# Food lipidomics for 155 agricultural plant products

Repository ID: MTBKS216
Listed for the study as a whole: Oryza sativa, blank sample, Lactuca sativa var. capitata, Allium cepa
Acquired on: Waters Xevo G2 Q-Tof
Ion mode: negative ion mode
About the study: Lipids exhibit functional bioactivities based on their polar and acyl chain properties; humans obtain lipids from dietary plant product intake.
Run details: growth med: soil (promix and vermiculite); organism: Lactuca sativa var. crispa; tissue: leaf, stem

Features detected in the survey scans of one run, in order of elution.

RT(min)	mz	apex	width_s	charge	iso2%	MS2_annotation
5.06	972.528	7.5e2	3	-	-
5.06	997.533	8.6e2	2	-	-
5.07	770.572	3.0e3	5	1	15
5.07	842.594	9.5e2	3	-	-
5.07	998.524	1.2e3	2	-	-
5.08	503.412	1.9e3	5	1	-
5.08	796.587	1.4e3	5	1	17
5.09	970.527	3.3e3	8	1	25
5.10	844.649	1.0e3	4	-	-
5.10	834.632	1.0e3	2	1	39
5.11	534.462	1.0e3	5	-	-
5.11	596.457	7.4e2	3	-	-
5.11	771.570	8.5e2	3	-	-
5.12	969.526	3.7e3	9	-	-
5.12	533.457	2.6e3	4	-	-
5.12	180.840	9.1e2	5	-	-
5.12	693.446	1.1e3	5	-	-
5.12	843.595	8.9e2	5	-	-
5.12	844.643	8.6e2	2	-	-
5.13	695.464	9.9e2	5	-	-
5.13	858.628	1.1e3	6	-	-
5.13	610.558	8.3e2	2	-	-
5.14	842.594	2.0e3	5	-	-
5.14	176.841	1.5e3	7	-	-
5.14	883.541	1.2e3	2	1	-
5.15	609.560	2.1e3	3	-	-
5.15	671.464	8.9e2	7	-	-
5.15	158.975	1.0e3	7	-	-
5.15	695.456	7.8e2	2	-	-
5.15	688.565	5.3e3	3	1	43
5.15	812.573	3.3e3	4	1	40
5.16	715.585	5.5e3	3	1	9
5.16	652.591	4.4e3	4	1	9
5.17	698.594	5.6e3	4	1	12
5.17	395.390	2.7e3	6	1	-
5.17	927.508	1.6e3	11	-	-
5.17	981.534	8.5e2	4	-	-
5.19	1545.131	1.7e3	4	1	-
5.19	975.561	1.6e3	13	-	-
5.19	929.504	1.4e3	11	1	27
5.19	956.532	1.3e3	10	1	-
5.19	988.566	9.9e2	12	-	-
5.20	1287.927	3.6e3	6	1	73
5.22	937.535	4.5e5	8	1	42
5.22	951.550	1.1e4	8	1	50
5.22	938.785	2.3e3	4	-	-
5.22	989.507	2.0e3	9	1	56
5.22	928.506	1.4e3	11	-	-
5.22	938.268	1.2e3	4	-	-
5.22	1081.409	9.0e2	9	-	-
5.22	1082.395	7.5e2	6	-	-
5.24	939.715	1.8e3	6	-	-
5.24	943.548	9.5e2	7	-	-
5.28	888.680	6.6e3	6	1	16
5.28	843.678	1.6e3	6	1	-
5.28	796.591	8.9e2	8	1	-
5.31	1051.513	3.2e3	11	1	51
5.32	976.559	1.5e3	7	1	-
5.32	905.670	1.3e3	5	1	-
5.32	1002.656	1.1e3	5	1	-
5.32	769.581	8.6e2	10	-	-
5.34	878.652	1.5e3	8	-	-
5.34	1045.717	1.1e3	6	1	21
5.35	842.590	1.2e3	3	-	-
5.36	997.561	5.1e3	6	-	-
5.36	654.607	1.3e3	5	1	18
5.37	998.565	3.8e3	6	1	26
5.37	879.645	2.4e3	7	1	26
5.37	1014.546	8.1e2	5	-	-
5.37	888.675	7.8e2	1	-	-
5.38	814.587	2.4e3	4	1	25
5.38	843.597	1.1e3	8	-	-
5.38	1015.561	1.0e3	2	1	-
5.39	717.604	5.2e3	3	1	-
5.39	690.584	5.1e3	3	1	57
5.39	180.841	1.5e3	6	-	-
5.39	671.471	9.9e2	8	1	-
5.39	869.620	1.4e3	3	-	-
5.39	840.599	1.1e3	1	1	-
5.39	842.597	2.0e3	7	-	-
5.39	872.685	1.8e3	4	1	-
5.39	868.614	1.0e3	5	-	-
5.39	884.635	8.5e2	4	-	-
5.39	726.629	8.0e2	5	-	-
5.40	178.842	3.6e3	6	-	-
5.40	176.843	2.5e3	6	-	-
5.40	862.663	1.9e3	2	1	-
5.40	743.626	1.2e3	4	1	-
5.40	158.974	7.5e2	11	-	-
5.40	672.574	4.5e3	3	-	-
5.40	700.606	3.5e3	4	1	-
5.40	716.599	1.7e3	3	-	-
5.40	674.570	1.6e3	4	1	-
5.40	910.654	7.5e2	4	-	-
5.41	699.594	4.9e3	4	-	-
5.41	682.601	4.2e3	4	-	-
5.41	796.584	2.1e3	4	1	28
5.41	674.580	1.8e3	3	1	-
5.41	100.933	1.2e3	11	-	-
5.41	726.618	9.8e2	3	-	-
5.42	702.585	6.8e3	3	1	50
5.42	729.605	4.7e3	4	1	20
5.42	713.613	1.2e3	4	-	-
5.43	840.589	1.0e3	1	-	-
5.43	666.604	2.2e3	3	1	-
5.43	826.591	2.2e3	5	1	-
5.43	683.609	1.7e3	6	-	-
5.43	828.601	7.8e2	3	-	-
5.44	712.613	3.9e3	4	-	-
5.44	766.625	1.6e3	4	1	-
5.44	802.602	1.1e3	2	-	-
5.44	811.628	1.9e3	4	-	-
5.44	764.574	9.1e2	5	-	-
5.45	765.619	2.8e3	4	-	-
5.45	801.600	9.7e2	5	-	-
5.45	695.467	9.6e2	11	-	-
5.45	708.615	8.7e2	5	-	-
5.46	812.632	1.3e3	5	-	-
5.46	868.632	1.4e3	6	-	-
5.46	795.590	1.2e3	7	-	-
5.46	622.475	9.2e2	6	-	-
5.48	867.636	1.7e3	5	-	-
5.49	559.476	1.3e4	5	1	7	C36H63O4-
5.49	1071.729	9.9e2	6	1	-
5.49	892.669	9.5e2	5	-	-
5.50	903.704	8.0e2	4	1	-
5.51	997.570	1.4e3	4	-	-
5.52	824.621	3.7e3	7	1	-
5.52	880.641	1.5e3	6	-	-
5.55	798.606	5.1e3	8	1	23
5.55	977.562	1.1e3	6	1	45
5.55	176.846	1.0e3	11	-	-
5.55	937.538	3.4e4	5	1	46
5.55	951.541	1.1e3	3	1	34
5.57	954.529	1.7e3	5	1	38
5.57	1052.516	1.0e3	5	1	-
5.57	927.510	9.8e2	6	1	59
5.57	975.563	8.7e2	7	-	-
5.60	893.662	9.2e2	8	-	-
5.60	701.607	7.4e2	4	-	-
5.61	685.626	1.1e3	2	-	-
5.62	561.491	2.9e3	5	1	-
5.62	684.617	1.5e3	6	-	-
5.63	109.040	8.1e2	13	-	-
5.65	881.655	9.3e3	7	1	20
5.65	765.645	1.3e3	7	-	-
5.67	726.628	3.1e4	6	1	14	C43H84NO7-
5.67	680.622	1.8e4	6	1	11	C42H83NO5 [M-H]-
5.67	716.599	8.2e3	8	1	44	C42H83NO5 [M+Cl]-
5.67	743.618	7.4e3	8	1	15
5.67	840.607	4.5e3	8	1	-
5.67	778.590	2.4e3	7	-	-
5.67	764.653	2.0e3	6	-	-
5.67	752.649	1.2e3	8	1	-
5.67	794.618	1.1e3	6	-	-
5.67	766.645	1.1e3	6	-	-
5.70	559.473	2.0e3	7	-	-
5.70	843.620	9.7e2	8	-	-
5.70	752.639	8.2e2	6	-	-
5.74	824.620	2.7e3	9	-	-
5.74	797.611	2.2e3	8	-	-
5.74	573.494	9.8e2	7	-	-
5.76	423.422	7.6e3	6	-	-
5.76	916.713	3.9e3	7	1	-
5.76	870.705	2.0e3	5	-	-
5.76	934.707	8.7e2	5	-	-
5.77	872.716	7.5e2	5	-	-
5.77	906.685	2.5e3	5	1	44
5.78	933.705	1.2e3	5	-	-
5.79	812.624	1.5e3	5	1	27
5.79	1073.740	4.2e3	7	1	25
5.79	869.652	3.8e3	5	-	-
5.79	870.653	3.7e3	2	-	-
5.80	1063.709	9.4e2	5	1	62
5.82	881.654	6.0e3	5	1	25
5.82	870.636	3.2e3	4	-	-
5.83	1079.739	1.5e3	3	-	-
5.83	886.656	1.0e3	23	-	-
5.83	720.622	9.5e2	1	-	-
5.85	843.613	1.6e3	6	-	-
5.85	1080.744	9.2e2	2	1	-
5.85	745.634	2.9e3	4	1	-
5.85	698.637	9.0e2	4	-	-
5.85	721.614	7.9e2	3	-	-
5.86	728.643	7.1e3	5	1	-	C43H86NO7-
5.86	718.617	3.2e3	4	1	-
5.86	857.653	2.5e3	7	-	-
5.86	844.627	9.8e2	3	-	-
5.87	842.612	3.2e3	4	-	-
5.88	682.639	2.9e3	4	1	12
5.88	858.660	1.8e3	5	-	-
5.88	720.618	1.4e3	1	-	-
5.88	780.606	1.3e3	6	-	-
5.89	895.670	1.9e3	5	1	24
5.91	664.629	1.6e3	6	1	-
5.92	710.634	1.2e4	5	1	15	C43H84NO6-
5.92	700.604	2.4e3	5	1	-
5.92	740.644	2.1e3	6	1	10
5.92	547.478	9.3e2	8	-	-
5.93	694.640	1.2e3	6	-	-
